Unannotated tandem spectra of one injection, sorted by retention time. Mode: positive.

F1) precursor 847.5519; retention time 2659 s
MZ: 184.0377,184.8277,289.2668,321.1379,336.3401,476.2677,484.3483,533.5540,534.4390,547.4589,562.3522,564.3229,601.5963,602.7384,603.6075,619.6067,652.8044,653.5535,661.6434,662.7772,675.6547,676.6338,680.7695,706.7844,717.5703,753.3770,764.1321,766.5530,772.6433,787.8627,789.4751,802.5924,811.1567,815.6252,829.6173,830.6313
Rel. Int.: 168,71,84,66,65,87,72,78,58,66,112,74,92,304,311,94,59,95,78,687,615,128,75,92,79,68,70,60,67,150,100,77,63,140,999,175

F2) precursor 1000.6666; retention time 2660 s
MZ: 253.2378,377.1324,411.1412,457.5018,459.8005,467.9904,494.2434,502.4973,567.6155,575.7051,582.5241,603.6300,612.4216,617.4012,637.1738,654.5049,670.5817,704.7035,717.2542,723.6432,732.5994,746.7573,794.6191,800.5840,835.9309,865.6882,884.6438,885.8589,896.7198,909.8887,912.7522,937.8406,940.4700,942.7186,952.7646,982.6534
Rel. Int.: 210,142,117,344,203,127,186,179,88,216,107,86,327,143,192,176,452,134,111,146,139,225,125,332,120,136,117,127,432,170,257,247,114,356,116,999

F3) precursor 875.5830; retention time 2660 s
MZ: 138.0914,184.0721,203.1422,211.7666,216.7783,217.1576,219.1730,231.8167,234.1579,307.1149,325.3687,346.1750,362.1664,368.2434,378.3351,406.4949,412.0311,437.0667,437.4900,556.1079,632.0114,679.1215
Rel. Int.: 58,143,72,55,55,87,999,60,70,220,62,65,56,60,54,60,62,66,67,68,60,59

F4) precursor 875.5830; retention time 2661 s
MZ: 217.0987,219.1697,346.1903,362.1902,524.2828,564.3293,579.3755,624.4588,686.3262,742.4514,743.5149,783.6639,787.6270,793.5280,798.7900,799.5898,812.5406,828.6509,830.4048,857.7468
Rel. Int.: 51,137,58,58,51,209,61,999,52,52,167,164,42,37,37,601,38,77,85,33

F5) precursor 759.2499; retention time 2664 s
MZ: 183.9913,185.0689,280.9673,282.0095,342.0670,416.0830,429.0772,430.0983,503.1065,504.2223,587.6451,699.5631,700.5355,740.7106,741.7094
Rel. Int.: 999,73,171,130,41,59,76,77,124,121,38,52,43,33,117

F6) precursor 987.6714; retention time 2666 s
MZ: 219.1620,362.2144,564.4464,579.4794,624.4489,627.6056,628.6801,630.3535,686.3877,743.5964,767.5593,783.5575,787.6365,798.8346,799.5438,828.4723,929.7325,969.7262
Rel. Int.: 116,92,119,55,999,60,109,35,34,123,127,596,95,38,721,109,62,36

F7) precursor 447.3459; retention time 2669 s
MZ: 85.0992,99.1057,141.0905,148.9330,289.1295,307.1801,431.1119
Rel. Int.: 156,156,675,72,999,331,371

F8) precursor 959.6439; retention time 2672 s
MZ: 334.9777,345.1707,351.3123,375.2898,497.3876,539.2705,548.6987,565.5278,592.4570,598.5317,614.1940,632.6888,633.3026,635.6633,644.4423,649.4447,653.6814,654.5912,655.2220,675.5465,703.6179,715.4553,716.6338,741.6495,786.5570,787.7443,794.0857,796.4838,829.6943,862.5530,899.7690,914.8997,924.9259,927.7413,941.8192,942.8833
Rel. Int.: 67,100,68,94,109,52,62,129,81,58,64,53,86,78,84,66,69,999,78,176,130,56,68,53,103,190,83,138,59,89,239,144,83,69,902,84

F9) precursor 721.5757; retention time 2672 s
MZ: 124.9994,184.0725,185.0762,186.0769
Rel. Int.: 40,999,243,105

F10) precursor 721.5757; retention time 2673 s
MZ: 184.0104,185.0184,186.0357,703.5757
Rel. Int.: 999,279,115,304

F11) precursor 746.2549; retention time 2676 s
MZ: 184.0658,223.1482,223.9785,267.0952,269.1666,281.0834,283.3488,299.1256,341.1396,341.9834,343.1207,355.1343,356.1994,357.1486,371.2111,372.2491,373.1408,429.1477,430.1430,431.1451,445.2227,446.2069,447.1469,505.1218,521.0950,551.6322,575.6785,653.0403,668.7241,669.3440,683.2579,686.6753,727.5942,728.6118,729.6494
Rel. Int.: 300,35,41,31,36,129,43,66,31,43,58,195,100,186,225,104,111,609,349,999,243,153,358,39,74,32,126,45,195,394,607,39,34,200,72

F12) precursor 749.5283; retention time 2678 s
MZ: 183.9888,184.9629,195.0432,357.1057,358.1176,359.1326,365.3920,374.1807,430.0701,431.2511,432.1518,433.1543,434.0885,448.0877,449.1689,467.3437,489.4366,496.4112,497.5512,501.4112,529.4729,577.5876,596.5104,623.6542,650.6029,651.5940,671.5500,672.3066,686.2936,689.8429,690.6395,691.6669,704.7611,731.6091,732.6278,740.0985
Rel. Int.: 999,156,78,106,141,177,75,137,170,359,363,118,257,176,233,74,107,78,125,79,73,659,82,682,97,111,104,561,374,121,142,130,109,669,127,92

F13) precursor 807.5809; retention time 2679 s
MZ: 183.9919,185.0126,231.0629,523.5299,524.3228,525.2137,577.6143,579.5706,604.6824,622.4954,634.7260,649.6417,653.6142,666.7445,701.9989,702.7164,706.4448,719.5096,741.7140,744.3334,747.5658,748.5844,788.5824,789.6213,801.7979
Rel. Int.: 999,144,147,36,46,333,177,42,31,207,36,32,230,42,37,64,44,42,31,59,47,39,110,248,34

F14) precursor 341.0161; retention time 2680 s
MZ: 95.0702,97.0832,111.0697,123.0321,125.1248,135.1121,137.1104,151.1307,153.0702,181.0981,249.2272,265.1838,267.1687,281.2780,283.2117,285.3137,295.2499,305.3079,322.2866,323.2529,324.9458,326.0730
Rel. Int.: 66,76,78,97,44,41,92,45,39,41,52,45,202,120,57,287,74,85,97,284,999,194

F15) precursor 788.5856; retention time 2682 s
MZ: 183.9841,603.5643,616.5601,647.5172,730.6287,770.4948
Rel. Int.: 84,608,71,999,126,48

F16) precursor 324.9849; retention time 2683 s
MZ: 121.1370,123.1129,169.1716,179.1725,181.1057,185.1799,191.2031,193.1424,195.1659,205.2564,212.0441,241.1494,247.1542,264.2383,265.2389,267.2703,269.0620,279.2639,280.1120,289.3421,293.2443,295.3296,296.3362,306.3003,307.2530
Rel. Int.: 55,83,33,36,45,33,37,69,49,31,43,30,40,55,164,135,40,118,111,152,54,33,47,330,999

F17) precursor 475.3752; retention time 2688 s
MZ: 83.0925,85.1214,99.0453,113.0586,141.0717,148.9801,155.0801,167.0102,168.1200,169.1508,211.0756,287.0665,289.1637,301.7863,303.1257,307.1644,317.0869,321.1889,335.2195,339.3991,412.4264,415.1599,419.2665,430.3299,457.3167,458.3679
Rel. Int.: 128,318,559,283,827,159,605,80,48,360,31,34,999,42,845,638,554,476,524,196,72,45,197,58,202,51

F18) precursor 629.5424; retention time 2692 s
MZ: 269.2060,270.2853,271.3140,341.3246,342.3307,343.3128
Rel. Int.: 45,66,35,490,999,552

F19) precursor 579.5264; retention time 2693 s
MZ: 122.0573,123.0797,135.0940,137.1163,149.0781,150.1054,151.2004,152.0999,164.1303,222.2391,239.2292,240.1996,241.1730,247.1665,248.2173,249.2830,265.2085,266.1943,267.2340,321.3288,322.3598,323.2471,391.3312,481.4162,504.5658,505.5650,517.5969,519.3976,521.3176,523.5387,534.3207,543.5588,549.4641,561.5703,562.5095,571.1235
Rel. Int.: 55,100,144,69,102,60,61,41,79,53,343,268,161,163,162,66,498,999,500,54,145,70,47,39,60,328,42,92,80,56,172,63,40,419,110,89

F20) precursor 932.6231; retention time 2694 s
MZ: 286.9889,287.9921,304.9992
Rel. Int.: 999,147,43

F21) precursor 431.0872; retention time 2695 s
MZ: 98.9838,149.0441,150.0426,151.0409,167.0543,208.9518,210.9492,225.0416,341.0165,342.0167,343.0140,359.0268,360.0275,361.0244,431.0851
Rel. Int.: 201,251,35,87,51,79,33,34,133,117,682,190,182,999,241

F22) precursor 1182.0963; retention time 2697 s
MZ: 573.1420,601.0812,673.1374,700.3716,701.1487,1164.1071,1165.2131
Rel. Int.: 234,646,251,36,874,89,999

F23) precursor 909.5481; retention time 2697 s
MZ: 265.0074,283.0179,341.3036,627.5320,649.5135
Rel. Int.: 42,999,93,100,155

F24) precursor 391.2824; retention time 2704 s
MZ: 113.0277,148.9349,167.0016,261.0714,279.0914,373.3108
Rel. Int.: 328,963,211,220,999,108

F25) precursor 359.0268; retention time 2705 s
MZ: 121.0838,130.9998,139.1652,147.0378,149.1227,195.1469,196.9386,203.0900,213.1513,227.1732,236.1163,239.1862,243.1425,247.3101,253.2061,256.2212,258.1975,259.2313,271.1995,278.1731,279.2008,283.1623,295.0977,296.2959,297.0256,299.1494,301.1014,314.2188,315.1837,316.3561,317.1596,323.2640,325.0310,340.3878,341.2711,342.1268
Rel. Int.: 44,47,65,43,50,47,74,51,45,103,82,83,115,140,62,83,52,53,73,138,79,45,121,197,67,61,147,756,134,235,444,47,63,59,999,431

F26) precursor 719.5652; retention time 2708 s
MZ: 184.0093,184.9704,702.6239
Rel. Int.: 999,167,246

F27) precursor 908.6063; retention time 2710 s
MZ: 258.0946,287.0537,341.1033,430.1136,593.5240,603.5948,648.8706,649.5940,651.6364,787.5128,807.5946,849.5983,850.7910,872.5232,876.5948,890.9044
Rel. Int.: 104,56,30,30,57,999,34,45,210,33,89,33,54,47,52,46

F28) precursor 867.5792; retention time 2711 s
MZ: 233.1455,339.2896,363.1649,385.2945,420.1123,481.1301,524.3009,570.5567,573.4559,589.5265,603.6578,604.6812,607.6011,610.4985,622.6320,623.5435,627.5326,628.6522,682.7072,698.7296,727.7146,749.7815,758.8647,766.5800,780.6990,782.6782,790.2172,791.4805,803.8207,804.7064,806.5305,807.6008,808.6135,809.6680,819.6329,849.7551
Rel. Int.: 91,70,94,86,63,70,67,103,67,65,111,641,305,69,72,132,93,88,999,72,130,65,72,98,84,159,94,101,76,99,64,220,79,140,94,435

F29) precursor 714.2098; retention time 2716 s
MZ: 267.0429,355.0908,371.1104,429.1879,531.4739,572.6332,573.6130,578.9491,654.5892,655.5333,695.6035,696.5342
Rel. Int.: 56,653,999,32,118,33,59,31,43,514,34,85

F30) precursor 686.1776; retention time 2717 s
MZ: 93.0379,100.8550,128.9774,148.0733,149.0432,150.9599,207.8744,219.1752,223.0619,225.0412,281.0493,285.0080,288.9382,299.0609,309.9964,314.3328,341.0157,343.0148,351.9820,355.0686,359.0308,360.0309,361.0227,371.1087,443.8029,455.3006,515.1780,547.1178,575.0732
Rel. Int.: 37,37,31,33,40,35,36,38,235,66,138,276,36,219,34,32,78,38,34,999,50,40,92,41,33,38,37,35,49

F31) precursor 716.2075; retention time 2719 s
MZ: 184.0300,185.0255,267.0133,355.1685,356.1282,357.1050,371.0945,372.1172,373.1173,429.2223,431.2058,531.5286,532.5117,547.6228,653.5693,656.5043,657.4073,667.3123,681.1455,697.6798,698.7444
Rel. Int.: 999,37,30,317,161,188,264,201,207,179,35,54,30,116,34,263,90,65,69,74,206

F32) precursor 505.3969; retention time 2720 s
MZ: 203.2008,221.2019,237.2933,275.1120,279.3207,281.1902,282.0835,283.0813,285.2933,287.2004,303.3046,311.2887,333.3684,341.2097,349.3637,361.3907,375.1954,389.2227,407.4075,416.7878,432.8090,442.3190,443.4792,445.4643,446.7031,447.4140,448.4576,449.5131,459.5381,460.3096,463.6559,469.5749,487.3361,488.3679,489.2607,497.0407
Rel. Int.: 32,54,34,33,64,105,67,87,32,45,42,50,38,73,45,59,58,33,39,52,32,94,56,225,99,140,34,38,143,711,48,67,999,313,90,90

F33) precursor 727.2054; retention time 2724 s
MZ: 119.0850,120.0884,135.0803,146.9810,184.0728,255.2309,339.2509,398.3264,521.4506,522.4541,543.4347,544.4374,584.5674,627.4815
Rel. Int.: 999,207,39,427,136,47,90,98,99,59,203,141,35,31

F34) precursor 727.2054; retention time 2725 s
MZ: 543.5483,544.5704,562.3657,629.6218,664.6013,667.5076,668.5432,681.4673,682.5187,709.5309
Rel. Int.: 83,49,50,54,32,424,273,538,999,42

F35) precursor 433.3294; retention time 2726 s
MZ: 99.0918,127.0649,141.0706,148.9596,208.9246,210.9482,269.1252,275.0602,288.3418,289.1290,293.1254,307.1614,318.9601,320.8813,322.9182,345.0601,370.3008,415.3583,416.2919
Rel. Int.: 168,660,602,226,37,47,30,999,64,992,338,314,55,333,231,85,44,137,40

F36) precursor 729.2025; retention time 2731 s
MZ: 183.9893,184.9793,630.6780,669.5118,670.5875,682.8656,683.6560,684.6226,710.7374,711.6425
Rel. Int.: 999,96,33,96,53,30,138,92,52,65

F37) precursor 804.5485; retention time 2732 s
MZ: 184.0359,605.6155,619.5785,663.6179,744.5214,745.5604,786.0658,786.7051
Rel. Int.: 999,59,340,38,141,171,43,114

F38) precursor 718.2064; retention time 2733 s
MZ: 184.0266,185.0781,355.2471,356.1019,357.1632,358.1172,359.1532,372.2158,373.1431,374.1564,375.0859,388.3098,548.6393,549.5278,556.7045,577.7523,619.6637,620.6530,655.4381,657.7579,658.5842,659.6255,683.3002,699.7382,700.6744,701.5197
Rel. Int.: 999,34,51,71,76,51,38,58,129,41,37,49,43,34,62,43,76,63,56,31,35,39,57,91,211,66

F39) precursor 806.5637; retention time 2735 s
MZ: 183.9593,389.2468,418.2610,621.5648,719.5557,747.6167,788.5907
Rel. Int.: 999,124,155,102,82,40,158

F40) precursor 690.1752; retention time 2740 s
MZ: 184.0112,184.9349,355.0785,356.1502,357.0570,358.0551,359.1204,371.2059,372.1333,373.0842,374.0614,375.0670,548.4589,549.4906,671.6360,672.6464
Rel. Int.: 999,89,54,55,162,59,84,72,71,249,106,114,58,92,107,105

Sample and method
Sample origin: Mus musculus
MS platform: LTQ Orbitrap Velos Pro
This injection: method: lipidomics LC-MS/MS positive mode, LTQ Orbitrap Velos Pro; treatment: mock inoculation (PBS); time: 7 days; material: lung
Title: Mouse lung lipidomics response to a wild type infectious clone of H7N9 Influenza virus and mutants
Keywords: omics, lipidomics, H7N9
